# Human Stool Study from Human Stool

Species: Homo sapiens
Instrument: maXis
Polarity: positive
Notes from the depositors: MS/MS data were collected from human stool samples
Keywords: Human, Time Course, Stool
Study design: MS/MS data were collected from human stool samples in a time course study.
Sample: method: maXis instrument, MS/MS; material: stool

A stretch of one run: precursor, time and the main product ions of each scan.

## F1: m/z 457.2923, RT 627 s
165.091|100 457.289|41 166.097|10 153.092|8 119.088|8 455.330|8 173.129|7 357.228|7 455.311|6 163.151|5 455.344|5 339.220|5 201.163|5 189.145|5 439.285|5 131.085|4 140.115|4 165.060|4 113.979|4 147.116|4 155.012|4 289.253|4 115.042|4 122.076|4 159.115|4 166.015|4 446.915|4 187.155|4 191.245|4 322.204|4 178.118|4 262.186|4 216.074|4 241.185|4 288.928|4 125.061|4

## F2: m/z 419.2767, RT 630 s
419.277|100 165.090|41 137.060|28 339.213|16 359.255|14 166.093|12 135.115|12 417.248|12 177.122|12 185.094|12 176.079|11 187.118|10 138.059|10 318.249|10 191.107|10 339.265|9 375.248|9 118.842|9 112.050|9 417.259|9 150.098|9 147.082|8 333.216|8 178.095|8 201.131|8 153.148|8 338.200|8 175.110|8 322.214|8 203.105|7 230.158|7 93.069|7 138.075|7 149.092|7 161.136|7 317.238|7

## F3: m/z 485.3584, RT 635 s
485.357|100 313.273|20 395.255|20 321.277|19 322.277|12 345.237|10 483.317|9 357.223|9 339.224|8 199.117|8 145.102|8 433.140|8 210.054|8 167.105|7 189.166|7 199.047|7 323.175|7 63.893|7 233.196|7 119.088|7 157.117|7 187.076|6 173.022|6 467.314|6 130.062|6 182.080|6 234.195|6 332.181|6 470.047|6 105.012|6 138.139|6 172.111|6 179.136|6 204.068|6 281.310|6 355.219|6

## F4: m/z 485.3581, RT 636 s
485.358|100 321.276|18 313.275|14 373.228|10 362.261|10 109.100|10 456.217|9 126.090|8 483.311|8 357.226|8 96.093|8 158.102|8 321.206|8 98.982|8 135.117|8 155.010|8 353.216|8 320.255|8 180.105|7 133.118|7 195.060|7 196.116|7 165.099|7 145.107|7 189.131|7 439.255|7 451.339|7 206.154|7 233.135|7 337.251|7 222.017|7 304.188|7 322.154|7 333.995|7 161.137|7 185.113|7

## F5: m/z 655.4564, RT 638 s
321.240|100 355.190|68 327.229|57 371.188|55 337.182|48 373.188|40 359.253|37 336.175|35 354.191|33 339.183|30 338.186|26 271.082|24 353.177|21 372.190|19 370.185|18 322.243|17 351.250|17 299.112|14 189.006|13 356.194|13 285.102|13 352.176|13 375.182|13 199.022|13 374.187|12 238.061|12 187.009|11 191.018|11 173.010|11 357.203|11 243.084|10 266.098|10 653.426|10 241.051|10 270.094|10 170.993|9

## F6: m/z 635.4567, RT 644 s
355.215|100 321.240|88 337.207|64 373.226|58 299.258|42 635.454|39 356.222|34 281.248|27 322.243|25 374.224|17 133.102|16 338.209|15 327.227|11 357.224|10 123.117|10 323.291|9 337.271|9 339.206|9 328.234|9 335.124|9 245.224|8 633.532|8 253.255|7 179.176|7 340.219|7 341.202|7 287.278|6 163.148|6 141.124|6 137.132|6 355.260|6 153.099|6 162.061|5 193.196|5 263.235|5 121.103|5

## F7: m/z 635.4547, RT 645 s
355.215|100 321.239|59 337.206|58 373.225|32 635.459|31 356.220|26 374.227|16 338.210|15 299.257|11 322.246|10 335.122|9 281.243|9 328.231|7 337.273|7 336.196|6 253.258|6 318.226|6 633.481|6 245.224|6 355.416|5 179.179|5 323.241|5 141.127|5 375.226|5 287.277|5 315.090|5 339.217|5 263.240|5 335.207|4 335.257|4 327.235|4 199.165|4 340.190|4 358.221|4 197.150|4 153.069|4

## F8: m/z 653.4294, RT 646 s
371.187|100 373.187|58 353.175|50 355.181|38 653.426|34 372.191|29 375.183|25 215.057|21 271.084|21 651.426|20 352.170|18 374.185|17 370.190|16 321.239|16 391.196|16 350.154|15 289.095|15 273.080|15 297.099|15 356.183|13 285.093|13 284.091|12 299.113|12 334.160|11 217.052|11 291.091|11 354.176|11 357.177|10 170.998|10 309.113|10 298.107|9 185.013|9 243.048|8 393.189|8 351.158|8 189.009|8

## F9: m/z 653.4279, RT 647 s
371.188|100 373.190|48 353.178|46 215.057|36 321.239|36 355.178|35 271.085|35 375.183|22 372.189|16 289.091|15 354.178|15 273.080|15 653.426|15 284.087|14 351.160|14 357.169|13 352.168|13 359.255|13 391.194|12 374.190|11 651.422|10 217.050|9 370.191|9 170.996|9 322.244|8 389.196|8 332.145|8 356.179|7 299.112|7 283.088|7 298.103|7 286.089|7 309.118|6 185.010|6 158.992|6 212.047|6

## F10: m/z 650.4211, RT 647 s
371.186|100 353.176|42 373.189|36 370.188|29 352.170|28 355.178|22 321.239|22 350.154|19 215.056|17 372.190|16 369.191|13 354.178|13 351.159|13 322.240|12 334.155|10 650.418|10 349.233|9 332.141|9 313.109|8 647.420|8 323.129|7 374.186|7 189.004|7 284.094|7 350.264|7 648.426|7 297.101|6 299.119|6 271.082|6 356.177|6 282.097|6 333.142|6 308.179|6 391.190|6 373.237|6 267.067|6

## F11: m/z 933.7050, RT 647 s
635.456|100 636.459|46 355.214|31 337.206|10 637.461|10 373.224|10 356.222|5

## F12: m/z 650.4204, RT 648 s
371.188|100 353.177|48 352.172|38 373.185|38 372.190|26 321.239|25 370.188|24 350.157|21 354.179|17 355.177|17 391.197|17 369.187|14 351.156|14 215.057|13 650.417|13 334.156|11 299.112|9 355.231|9 322.242|9 173.014|8 271.084|8 374.193|8 284.093|8 349.230|7 647.424|7 340.176|6 243.050|6 257.069|6 185.009|6 388.197|6 285.082|6 296.134|6 494.271|5 350.270|5 332.145|5 308.174|5

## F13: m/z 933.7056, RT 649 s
635.455|100 636.459|45 355.214|22 373.225|11 337.205|9 637.463|8 374.230|4 338.208|4 356.219|4

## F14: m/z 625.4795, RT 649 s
327.229|100 321.239|34 328.231|26 622.028|13 322.243|11 623.035|7 323.245|6 325.213|6 329.240|6 324.245|4

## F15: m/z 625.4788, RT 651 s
327.229|100 321.239|25 328.231|25 622.026|15 323.246|8 329.237|8 322.242|7 623.028|7 165.088|3 540.008|3 325.211|3

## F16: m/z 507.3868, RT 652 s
355.211|100 198.127|67 358.765|47 189.123|41 373.224|39 98.977|26 358.264|24 207.127|21 356.219|21 337.200|18 327.201|15 199.132|13 393.200|13 374.226|12 209.122|12 321.279|12 338.210|11 113.058|10 339.280|10 201.009|10 274.122|10 151.149|10 231.094|10 189.172|10 260.086|10 108.085|10 377.235|10 378.734|10 177.123|9 359.268|9 363.234|9 185.023|9 187.112|9 341.254|9 177.091|9 200.123|9

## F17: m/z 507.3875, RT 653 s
198.127|100 355.212|68 98.976|46 189.122|41 358.770|39 358.259|35 337.200|31 373.225|31 356.219|27 291.149|24 338.206|22 359.259|19 123.117|18 377.231|16 179.086|15 140.070|15 341.737|15 419.261|15 491.383|15 505.345|14 198.067|14 91.055|14 149.132|14 360.746|14 217.142|13 259.244|13 301.206|13 97.066|13 111.126|13 154.956|13 427.059|13 141.978|13 393.207|13 116.988|12 126.025|12 293.229|12

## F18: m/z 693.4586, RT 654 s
358.260|100 371.189|75 393.202|61 358.765|52 395.208|50 370.180|46 388.191|44 373.189|39 355.180|33 198.125|30 374.193|27 321.238|26 353.170|26 372.190|25 361.265|24 359.272|24 351.159|22 395.278|20 394.217|19 691.464|19 355.230|18 350.149|18 399.245|17 392.116|17 375.190|16 354.172|16 189.124|16 271.084|16 215.181|16 391.201|15 189.148|15 396.204|15 255.043|15 286.091|15 292.158|15 397.200|15

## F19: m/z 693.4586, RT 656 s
371.187|100 321.240|77 373.189|50 388.192|46 370.180|41 322.242|35 374.189|32 394.331|29 358.265|29 389.185|28 394.202|27 353.169|27 395.272|27 355.182|27 299.120|25 393.193|25 241.037|24 412.191|22 375.178|22 395.212|22 391.240|19 393.261|18 358.766|18 392.307|18 271.079|17 354.181|17 343.211|17 98.976|17 281.270|17 332.177|17 215.059|16 372.192|16 350.148|16 396.272|16 243.032|15 357.177|15

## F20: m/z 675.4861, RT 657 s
321.238|100 377.265|53 375.249|22 322.245|20 361.269|14 337.206|12 355.215|11 373.225|11 323.246|11 376.254|10 378.268|7 343.224|7 374.234|5 358.257|5 335.253|5 358.760|4 370.185|4 338.207|4 675.487|3 376.312|3 368.245|3 379.268|3

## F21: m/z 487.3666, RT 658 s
355.214|100 373.221|41 484.357|36 337.204|33 485.359|28 373.185|27 321.285|24 322.285|21 338.205|18 364.892|18 320.717|16 145.102|16 148.000|16 141.131|15 197.192|15 115.978|15 281.243|15 323.286|15 152.153|14 168.965|14 282.187|14 190.087|14 108.106|14 203.040|14 253.250|14 375.220|14 473.168|14 133.113|14 202.981|14 210.031|13 256.871|13 321.241|13 189.126|13 222.076|13 365.773|13 109.098|13

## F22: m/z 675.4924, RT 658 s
321.240|100 377.265|47 322.243|23 375.248|18 378.269|14 355.215|10 373.228|9 337.202|8 361.272|7 343.222|6 376.250|6 374.235|5 358.258|5 184.066|5 356.219|5 335.253|4 323.248|4 358.775|4

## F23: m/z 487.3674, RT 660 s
355.215|100 485.358|54 373.219|51 356.223|44 321.238|41 337.200|39 198.129|27 165.991|27 205.045|26 285.090|26 193.063|26 309.109|26 398.229|26 256.062|26 161.098|25 318.216|25 247.239|25 336.721|25 254.058|24 349.330|24 484.345|24 141.128|24 197.085|24 289.030|24 313.194|24 373.277|24 190.166|23 218.959|23 275.258|23 370.169|23 163.143|23 403.203|23 191.036|22 313.287|22 330.228|22 333.831|22

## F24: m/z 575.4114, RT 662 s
575.411|100 535.266|43 321.245|19 97.103|13 414.242|12 153.018|12 121.072|11 189.003|11 226.126|11 295.230|11 213.987|10 147.999|10 242.205|10 277.224|10 409.140|10 253.252|10 380.110|10 120.963|10 237.017|10 273.216|10 237.106|9 280.214|9 295.941|9 148.980|9 169.048|9 517.265|9 322.240|9 158.971|9 313.919|9 537.373|9 165.089|9 168.018|9 203.032|9 274.174|9 279.091|9 318.075|9

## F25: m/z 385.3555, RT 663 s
385.357|100 337.203|12 327.233|11 240.103|9 111.078|9 127.992|9 72.906|9 177.133|9 137.045|9 162.094|8 147.997|8 149.133|8 377.244|7 183.117|7 200.857|7 225.069|7 244.994|7 123.114|7 313.205|7 179.120|7 69.103|7 135.051|6 161.116|6 339.281|6 299.188|6 187.065|6 205.054|6 198.131|6 357.048|6 291.231|6 210.988|6 237.940|6 271.142|6 330.213|5 383.399|5 145.073|5

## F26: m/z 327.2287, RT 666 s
327.230|100 123.114|12 325.214|9 193.050|9 148.092|8 116.982|7 132.998|7 136.978|7 165.088|7 297.067|7 269.246|7 185.094|6 204.181|6 117.962|6 135.081|6 187.155|6 219.969|6 224.032|6 186.022|6 308.287|6 178.998|6 187.021|6 303.183|6 321.287|6 129.103|6 179.070|6 309.106|6 315.231|6 285.049|6 159.116|6 160.996|6 275.159|6 91.055|5 109.104|5 186.215|5 155.088|5

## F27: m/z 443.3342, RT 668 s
443.334|100 165.091|27 401.260|10 123.119|10 297.215|10 313.201|9 298.216|9 143.000|9 215.196|8 183.046|8 152.023|8 322.150|8 145.097|8 294.186|8 145.997|8 251.241|8 173.140|8 121.102|7 243.109|7 157.099|7 344.215|7 381.254|7 170.989|7 268.168|7 394.197|7 169.094|7 194.932|7 372.073|7 133.102|7 191.011|7 195.063|7 321.234|7 186.994|7 203.180|7 205.120|7 264.124|7

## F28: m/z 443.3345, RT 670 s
443.333|100 165.090|14 207.037|9 241.202|8 317.179|8 367.135|8 350.204|8 163.115|8 122.089|8 375.146|7 149.136|7 185.134|7 149.058|7 232.213|7 149.845|7 217.051|6 161.088|6 167.029|6 240.088|6 140.075|6 148.970|6 211.112|6 347.142|6 169.045|6 177.169|6 219.077|6 373.243|6 168.057|6 173.126|6 229.016|6 298.209|6 327.223|6 216.188|6 174.072|6 135.111|6 166.981|6

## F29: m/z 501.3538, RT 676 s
501.352|100 279.156|18 145.102|14 498.374|13 453.182|13 95.086|12 311.164|12 287.016|11 455.330|11 443.351|11 275.182|10 187.149|10 167.028|10 109.103|9 246.952|9 334.209|9 468.311|9 245.085|9 317.169|9 185.040|9 207.212|9 260.047|9 317.083|9 327.247|9 359.207|9 215.175|9 243.128|9 331.262|9 367.259|9 344.226|9 359.154|9 159.119|8 317.207|8 180.079|8 215.073|8 219.097|8

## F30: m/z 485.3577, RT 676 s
485.359|100 483.243|11 147.084|10 199.075|10 180.146|9 198.126|9 183.125|9 348.198|9 363.159|9 203.194|9 205.060|9 187.132|8 228.016|8 307.109|8 323.200|8 482.312|8 372.702|8 167.910|8 241.050|8 267.218|8 317.207|8 168.035|8 164.984|8 98.988|8 275.196|8 182.056|8 315.206|8 340.287|8 184.062|7 209.113|7 451.060|7 135.118|7 313.219|7 139.112|7 203.140|7 308.132|7
